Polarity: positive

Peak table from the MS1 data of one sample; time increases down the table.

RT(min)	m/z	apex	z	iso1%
14.82	243.893	5.7e1	-	-
14.82	602.585	3.3e1	-	-
14.82	593.588	2.6e1	-	-
14.83	113.020	4.4e1	-	-
14.83	618.606	4.3e1	-	-
14.83	600.572	2.2e1	-	-
14.83	440.426	1.1e1	-	-
14.84	536.520	6.6e1	-	-
14.84	550.541	6.0e1	-	-
14.84	532.493	5.5e1	-	-
14.84	482.477	5.5e1	-	-
14.85	552.553	6.5e1	-	-
14.85	636.654	4.0e1	-	-
14.85	572.536	3.3e1	-	-
14.85	650.652	3.0e1	-	-
14.86	524.516	6.4e1	-	-
14.86	101.067	3.0e1	-	-
14.86	633.611	2.9e1	-	-
14.86	595.576	2.0e1	-	-
14.86	101.507	2.0e1	-	-
14.87	534.504	7.6e1	-	-
14.87	510.502	7.2e1	-	-
14.87	492.464	4.4e1	-	-
14.87	137.970	2.4e1	-	-
14.87	632.626	5.4e1	-	-
14.87	480.455	4.6e1	-	-
14.87	607.581	2.7e1	-	-
14.88	619.599	2.6e1	-	-
14.88	626.592	1.8e1	-	-
14.88	469.472	1.5e1	-	-
14.89	534.513	7.3e1	-	-
14.89	546.512	5.7e1	-	-
14.89	610.645	4.5e1	-	-
14.89	691.679	1.3e1	-	-
14.89	707.763	1.2e1	-	-
14.89	732.721	1.1e1	-	-
14.90	141.000	7.7e1	-	-
14.90	526.530	5.7e1	-	-
14.90	561.530	3.5e1	-	-
14.90	553.556	2.9e1	-	-
